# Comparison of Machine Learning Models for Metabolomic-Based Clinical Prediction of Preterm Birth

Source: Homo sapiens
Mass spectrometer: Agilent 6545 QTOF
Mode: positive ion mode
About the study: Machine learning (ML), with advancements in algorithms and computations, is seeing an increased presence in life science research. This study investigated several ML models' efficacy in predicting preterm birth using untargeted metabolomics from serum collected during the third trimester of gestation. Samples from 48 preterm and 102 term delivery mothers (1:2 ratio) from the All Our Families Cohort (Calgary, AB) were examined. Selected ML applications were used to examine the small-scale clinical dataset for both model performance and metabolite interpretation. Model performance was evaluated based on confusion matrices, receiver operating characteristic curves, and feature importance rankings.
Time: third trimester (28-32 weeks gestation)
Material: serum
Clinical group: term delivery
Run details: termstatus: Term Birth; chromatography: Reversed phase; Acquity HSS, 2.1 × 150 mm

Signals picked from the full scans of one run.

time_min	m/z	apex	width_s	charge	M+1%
3.36	173.065	1.1e3	3	-	-
3.36	133.047	6.4e2	4	-	-
3.36	89.531	6.3e2	3	-	-
3.36	57.069	6.1e2	3	-	-
3.36	378.199	5.8e2	3	-	-
3.36	177.050	5.3e2	5	-	-
3.36	219.017	5.0e2	4	-	-
3.36	624.371	4.9e2	5	-	-
3.37	145.086	2.1e3	3	-	-
3.37	124.042	9.7e2	4	-	-
3.37	201.044	9.4e2	4	-	-
3.37	289.125	8.4e2	6	-	-
3.37	391.130	6.1e2	2	-	-
3.37	138.044	5.9e2	5	-	-
3.37	103.528	5.4e2	3	-	-
3.37	242.106	5.0e2	10	-	-
3.37	432.209	3.6e3	5	1	21
3.37	277.116	2.0e3	7	-	-
3.37	171.099	1.9e3	3	-	-
3.37	163.034	1.3e3	4	-	-
3.37	121.539	8.6e2	4	-	-
3.37	408.159	6.0e2	2	-	-
3.37	255.120	5.4e2	7	-	-
3.37	418.194	5.4e2	3	-	-
3.37	349.139	5.2e2	6	-	-
3.37	446.227	5.1e2	7	-	-
3.37	275.080	5.1e2	3	-	-
3.38	334.173	1.7e3	3	-	-
3.38	215.089	3.5e3	3	-	-
3.38	425.188	3.3e3	2	1	15
3.38	202.108	1.8e3	3	-	-
3.38	170.081	1.0e3	3	-	-
3.38	521.333	9.1e2	3	-	-
3.39	367.183	3.2e3	4	1	17
3.39	184.097	2.7e3	4	-	-
3.39	395.178	1.5e3	5	1	20
3.39	202.047	7.6e2	5	-	-
3.39	368.152	5.5e2	6	-	-
3.39	211.144	1.1e3	4	-	-
3.39	437.311	9.4e2	3	-	-
3.39	316.162	9.0e2	6	-	-
3.39	228.131	7.6e2	3	-	-
3.39	175.097	4.8e2	3	-	-
3.40	269.099	1.2e3	14	-	-
3.40	245.092	1.1e3	3	-	-
3.40	289.152	7.4e2	2	-	-
3.40	683.408	6.9e2	5	-	-
3.40	298.096	5.7e2	3	-	-
3.40	112.076	4.9e2	7	-	-
3.40	299.159	1.6e3	3	-	-
3.40	267.170	1.4e3	3	-	-
3.40	156.102	7.9e2	5	-	-
3.40	102.091	7.1e2	4	-	-
3.40	103.054	6.3e2	4	-	-
3.40	437.225	5.9e2	5	-	-
3.40	169.057	5.3e2	2	-	-
3.41	225.122	1.8e3	3	-	-
3.41	323.101	6.2e2	3	-	-
3.41	358.182	5.7e2	2	-	-
3.41	249.157	5.4e2	4	-	-
3.42	239.147	2.2e3	3	-	-
3.42	187.088	2.7e3	2	-	-
3.42	107.541	1.1e3	3	-	-
3.42	256.175	7.6e2	3	-	-
3.42	216.594	5.9e2	11	-	-
3.43	87.028	1.1e3	3	-	-
3.43	133.051	9.7e2	3	-	-
3.43	139.052	7.7e2	3	-	-
3.43	167.001	2.3e3	3	-	-
3.43	219.054	1.6e3	4	-	-
3.43	104.518	1.5e3	4	-	-
3.43	259.049	1.1e3	3	-	-
3.43	185.012	1.0e3	4	-	-
3.43	130.028	8.2e2	4	-	-
3.43	548.379	7.4e2	9	1	38
3.43	89.060	7.0e2	4	-	-
3.43	307.112	6.3e2	2	-	-
3.44	144.102	1.8e3	3	-	-
3.44	73.065	1.0e3	3	-	-
3.44	205.045	9.7e2	4	-	-
3.44	126.091	9.2e2	4	-	-
3.44	285.149	8.0e2	3	-	-
3.44	180.064	1.0e3	6	-	-
3.45	569.291	3.2e3	4	1	24
3.45	117.102	2.0e3	4	-	-
3.45	346.173	9.7e2	6	-	-
3.45	503.283	5.9e2	2	-	-
3.45	531.277	5.4e2	15	-	-
3.45	693.366	1.4e3	3	1	38
3.45	420.210	7.8e2	5	-	-
3.45	462.219	6.2e2	12	-	-
3.45	168.050	5.2e2	5	-	-
3.46	200.128	3.7e3	3	-	-
3.46	241.155	1.9e3	3	-	-
3.46	299.112	9.8e2	7	-	-
3.46	371.091	5.5e2	3	-	-
3.47	441.331	3.3e3	3	1	18
3.47	379.183	2.8e3	4	-	-
3.47	142.065	1.7e3	4	-	-
3.47	267.134	1.7e3	4	-	-
3.47	406.194	1.0e3	3	-	-
3.47	431.167	7.3e2	2	-	-
3.47	203.054	6.8e2	5	-	-
3.47	350.206	5.8e2	21	-	-
3.47	275.110	3.3e3	3	-	-
3.47	117.057	1.4e3	3	-	-
3.47	115.054	1.2e3	3	-	-
3.47	289.049	1.1e3	4	-	-
3.47	239.141	9.8e2	3	-	-
3.47	142.539	8.4e2	4	-	-
3.47	447.132	8.1e2	3	-	-
3.47	651.221	6.1e2	3	-	-
3.47	250.105	5.6e2	5	-	-
3.48	130.065	2.9e3	4	1	11
3.48	143.072	2.5e3	4	-	-
3.48	249.061	2.2e3	5	1	17
3.48	302.147	2.0e3	3	-	-
3.48	160.076	1.8e3	3	-	-
3.48	270.094	1.4e3	3	-	-
3.48	635.324	8.4e2	4	-	-
3.48	91.054	7.7e2	5	-	-
3.48	208.100	5.3e2	3	-	-
3.48	224.069	5.2e2	1	-	-
3.48	229.104	3.7e3	5	-	-
3.48	335.091	8.5e2	5	-	-
3.48	596.313	6.1e2	5	-	-
3.48	309.180	4.9e2	8	-	-
3.49	301.125	3.4e3	5	-	-
3.49	431.226	2.8e3	3	-	-
3.49	238.106	1.4e3	9	-	-
3.49	217.068	9.6e2	4	-	-
3.50	515.283	2.3e3	3	1	24
3.50	200.091	1.1e3	5	-	-
3.50	256.115	6.2e2	10	-	-
3.50	487.263	5.0e2	1	-	-
3.50	283.174	1.2e3	3	-	-
3.50	297.093	7.3e2	5	-	-
3.51	161.065	2.2e3	3	-	-
3.51	136.074	1.4e3	6	-	-
3.51	237.109	7.3e2	5	-	-
3.51	367.127	6.0e2	3	-	-
3.51	401.214	4.9e2	4	-	-
3.52	464.235	2.4e3	4	1	24
3.52	289.125	2.4e3	4	-	-
3.52	172.052	1.9e3	3	-	-
3.52	174.049	5.4e2	3	-	-
3.52	576.311	4.9e2	8	-	-
3.53	193.083	2.3e3	4	-	-
3.53	794.475	5.4e2	4	-	-
3.53	554.292	5.0e2	3	-	-
3.53	144.102	4.8e2	6	-	-
3.53	236.128	3.1e3	3	1	17
3.53	185.114	2.9e3	3	1	12
3.54	233.063	3.2e3	3	-	-
3.54	281.112	1.5e3	3	-	-
3.54	173.108	1.5e3	3	-	-
3.54	295.115	5.2e2	4	-	-
3.54	192.063	4.8e2	3	-	-
3.54	112.076	4.8e2	5	-	-
3.54	237.159	3.5e3	3	1	14
3.54	115.076	1.0e3	4	-	-
3.54	258.108	7.4e2	4	-	-
3.54	177.050	6.3e2	4	-	-
3.55	102.091	1.9e3	4	-	-
3.55	189.123	1.8e3	3	-	-
3.55	397.305	9.2e2	3	-	-
3.55	388.183	7.9e2	5	-	-
3.55	231.170	2.8e3	4	1	11
3.55	167.068	2.1e3	4	-	-
3.55	335.157	1.1e3	8	-	-
3.55	253.154	7.6e2	7	-	-
3.55	498.267	4.9e2	9	-	-
3.56	410.228	2.5e3	6	1	21
3.56	144.174	2.5e3	4	-	-
3.56	575.303	8.9e2	7	-	-
3.56	454.192	7.7e2	5	-	-
3.56	325.125	5.4e2	4	-	-
3.56	337.173	2.3e3	5	1	22
3.56	197.128	1.8e3	9	-	-
3.56	189.014	8.1e2	4	-	-
3.56	568.260	6.0e2	4	-	-
3.57	193.045	1.1e3	5	-	-
3.57	96.521	8.6e2	5	-	-
3.57	286.125	7.1e2	3	-	-
3.57	215.023	6.9e2	4	-	-
3.57	127.039	6.0e2	4	-	-
3.57	277.036	5.2e2	4	-	-
3.57	237.004	4.8e2	5	-	-
3.58	187.028	2.9e3	4	-	-
3.58	226.016	2.1e3	3	-	-
3.58	321.061	1.0e3	3	-	-
3.58	291.132	8.7e2	6	-	-
3.58	391.127	7.5e2	3	-	-
3.58	187.062	5.4e2	2	-	-
3.58	591.298	5.3e2	5	-	-
3.58	195.041	5.1e2	4	-	-
3.58	457.141	4.9e2	2	-	-
3.58	260.011	4.8e2	3	-	-
3.58	187.096	2.1e3	4	-	-
3.58	379.133	1.7e3	3	-	-
3.58	479.123	1.6e3	2	1	19
3.59	582.298	1.9e3	3	1	24
3.59	126.039	1.1e3	5	-	-
3.59	285.119	9.4e2	3	-	-
3.59	106.027	8.3e2	4	-	-
3.59	273.157	6.0e2	3	-	-
3.59	267.082	5.2e2	6	-	-
3.59	221.127	4.7e2	5	-	-
3.59	121.088	2.9e3	3	-	-
3.59	126.091	1.1e3	4	-	-
3.59	195.149	9.5e2	3	-	-
3.59	103.590	6.3e2	3	-	-
3.60	103.089	3.5e3	3	-	-
3.60	148.112	8.6e2	4	-	-
3.60	165.138	8.4e2	3	-	-
3.60	168.100	1.5e3	4	-	-
3.60	211.058	1.1e3	3	-	-
3.60	128.107	8.9e2	4	-	-
3.60	224.592	6.6e2	7	-	-
3.61	184.170	2.5e3	4	-	-
3.61	200.128	1.5e3	4	-	-
3.61	199.058	1.1e3	7	-	-
3.61	693.366	1.0e3	7	-	-
3.61	345.151	6.4e2	6	-	-
3.61	520.262	5.6e2	12	-	-
3.61	112.112	5.0e2	4	-	-
3.61	132.102	3.2e3	4	-	-
3.61	271.165	6.5e2	3	-	-
3.62	158.118	3.5e3	3	1	8
3.62	543.284	2.6e3	5	1	25
3.62	617.314	2.5e3	9	1	27
3.62	225.073	2.0e3	4	-	-
3.62	216.055	7.9e2	5	-	-
3.62	728.382	5.6e2	6	-	-
3.63	221.078	3.2e3	7	-	-
3.63	303.141	2.0e3	4	1	15
3.63	259.151	1.9e3	3	-	-
3.63	180.100	1.5e3	4	-	-
3.63	624.371	6.2e2	5	-	-
3.63	216.122	6.1e2	4	-	-
3.63	214.087	5.6e2	3	-	-
3.63	369.189	5.3e2	2	-	-
3.63	515.282	1.6e3	3	-	-
3.63	194.079	7.3e2	6	-	-
3.63	174.092	7.1e2	4	-	-
3.64	275.136	2.1e3	8	-	-
3.64	182.081	1.5e3	5	-	-
3.64	374.204	1.1e3	3	-	-
3.64	175.084	7.9e2	3	-	-
3.64	459.256	7.2e2	5	-	-
3.64	142.159	5.2e2	3	-	-
3.64	189.123	3.2e3	3	-	-
3.64	653.362	9.4e2	3	-	-
3.64	393.199	5.5e2	9	-	-
3.64	222.079	5.1e2	6	-	-
3.65	215.089	2.5e3	3	-	-
3.65	437.225	1.5e3	3	1	25
3.65	556.308	9.4e2	4	1	33
3.65	244.154	7.6e2	4	-	-
3.67	413.215	3.4e3	5	-	-
3.67	245.099	2.4e3	7	-	-
3.67	97.036	2.1e3	3	-	-
3.67	106.041	1.2e3	6	-	-
3.67	357.211	1.2e3	3	-	-
3.67	96.081	5.8e2	3	-	-
3.67	125.536	5.4e2	3	-	-
3.67	369.198	4.9e2	3	-	-
3.68	117.549	2.4e3	3	-	-
3.68	198.044	2.1e3	4	-	-
3.68	171.099	1.9e3	3	-	-
3.68	441.163	1.0e3	3	-	-
3.68	185.105	6.8e2	4	-	-
3.68	122.546	6.0e2	7	-	-
3.69	414.217	6.1e2	5	-	-
3.69	294.167	6.6e2	3	-	-
3.69	265.115	6.2e2	4	-	-
3.70	272.185	2.2e3	3	1	16
3.70	184.097	1.3e3	4	-	-
3.70	283.166	1.0e3	2	-	-
3.70	253.105	1.0e3	5	-	-
3.70	172.097	7.9e2	3	-	-
3.70	344.157	1.7e3	3	-	-
3.71	287.160	2.1e3	5	-	-
3.71	181.061	6.1e2	4	-	-
3.71	158.096	5.9e2	4	-	-
3.71	263.080	5.1e2	10	-	-
3.71	238.105	1.4e3	4	-	-
3.71	155.155	8.2e2	5	-	-
3.71	161.064	8.0e2	3	-	-
3.71	254.174	6.7e2	5	-	-
3.71	265.190	6.4e2	4	-	-
3.72	283.174	1.2e3	2	-	-
3.72	112.075	8.9e2	4	-	-
3.72	167.078	5.5e2	2	-	-
3.73	102.032	1.3e3	4	-	-
3.73	127.041	1.1e3	4	-	-
3.73	99.080	1.0e3	4	-	-
3.73	297.094	6.9e2	4	-	-
3.73	203.066	6.8e2	4	-	-
3.73	287.662	5.7e2	5	-	-
3.73	521.295	5.1e2	4	-	-
3.73	90.976	4.7e2	13	-	-
3.73	110.536	3.2e3	4	-	-
3.73	160.064	2.8e3	3	2	19
3.73	90.023	1.8e3	4	-	-
3.73	317.090	8.2e2	4	-	-
3.73	241.015	7.2e2	3	-	-
3.73	259.115	6.8e2	4	-	-
3.73	142.555	6.4e2	3	-	-
3.73	105.069	5.1e2	4	-	-
3.74	180.578	3.5e3	3	-	-
3.74	142.054	3.5e3	2	-	-
3.74	230.107	2.8e3	2	2	26
3.74	206.088	2.3e3	3	2	20
3.74	136.047	2.2e3	5	-	-
3.74	99.028	1.0e3	4	-	-
3.74	151.059	9.5e2	3	-	-
3.74	188.564	6.8e2	3	-	-
3.74	272.119	6.4e2	5	-	-
3.74	300.148	5.8e2	2	-	-
3.74	365.126	5.8e2	2	-	-
3.74	193.094	5.7e2	3	-	-
3.74	111.037	5.4e2	4	-	-
3.74	335.157	2.1e3	4	1	17
3.74	130.030	1.8e3	4	-	-
3.74	249.070	1.5e3	3	-	-
3.74	187.096	1.1e3	4	-	-
3.74	131.551	8.9e2	4	-	-
3.74	151.075	8.5e2	3	-	-
3.74	156.138	8.3e2	3	-	-
3.74	243.055	7.0e2	4	-	-
3.74	276.131	5.3e2	2	-	-
3.75	169.086	1.2e3	7	-	-
3.75	114.055	8.8e2	5	-	-
3.75	192.073	7.4e2	3	-	-
3.75	242.033	6.8e2	4	-	-
3.75	273.130	6.7e2	4	-	-
3.75	182.076	5.3e2	6	-	-
3.75	365.177	1.3e3	6	-	-
3.75	205.102	5.7e2	3	-	-
3.76	653.362	1.8e3	4	-	-
3.76	193.997	6.2e2	24	-	-
3.76	333.177	5.5e2	6	-	-
3.76	207.063	1.1e3	11	-	-
3.76	206.117	5.9e2	3	-	-
3.77	352.222	1.3e3	3	-	-
3.77	330.178	3.3e3	3	1	18
3.77	239.139	2.2e3	4	1	15
3.77	499.251	1.2e3	3	1	25
3.77	91.504	5.8e2	71	-	-
3.78	319.135	2.5e3	4	1	15
3.78	245.099	1.9e3	4	-	-
3.78	277.095	6.0e2	3	-	-
3.79	140.107	2.1e3	4	-	-
3.79	154.086	9.1e2	4	-	-
3.79	155.107	8.4e2	4	-	-
3.79	142.544	5.4e2	7	-	-
3.79	321.049	5.2e2	3	-	-
3.80	185.079	2.0e3	3	-	-
3.80	211.144	9.8e2	3	-	-
3.80	237.110	9.5e2	3	-	-
3.80	283.166	8.4e2	4	-	-
3.80	263.133	8.3e2	3	-	-
3.80	266.136	6.4e2	3	-	-
3.80	168.101	1.5e3	3	-	-
3.81	388.183	1.5e3	5	-	-
3.81	448.240	2.7e3	7	1	20
3.81	144.102	1.7e3	4	-	-
3.81	804.433	8.0e2	3	-	-
3.81	475.226	7.0e2	3	-	-
3.82	221.079	3.5e3	3	1	11
3.82	171.113	2.5e3	3	-	-
3.82	617.314	1.7e3	6	1	30
3.82	344.157	1.4e3	3	1	18
3.82	432.209	1.3e3	3	1	22
3.82	125.107	1.2e3	3	-	-
3.82	472.218	8.7e2	3	2	66
3.82	410.227	7.4e2	3	-	-
3.82	236.089	7.1e2	4	-	-
3.82	178.084	3.7e3	3	-	-
3.82	315.148	2.4e3	3	3	45
3.82	464.236	1.9e3	3	2	45
3.82	193.084	1.6e3	6	-	-
3.82	205.084	1.6e3	3	-	-
3.82	905.480	7.8e2	3	1	48
3.82	88.509	5.4e2	77	-	-
3.82	69.515	4.7e2	69	-	-
3.83	158.154	1.9e3	3	-	-
3.83	295.129	1.6e3	3	-	-
3.83	174.057	1.4e3	3	-	-
3.83	139.076	7.8e2	4	-	-
3.83	156.102	7.2e2	3	-	-
3.83	133.539	6.0e2	9	-	-
3.84	197.128	1.6e3	3	-	-
3.84	272.123	1.1e3	5	-	-
3.84	123.117	6.5e2	7	-	-
3.84	520.261	6.3e2	6	-	-
3.84	177.052	5.0e2	5	-	-
3.84	291.131	1.2e3	4	-	-
3.84	243.083	7.8e2	7	-	-
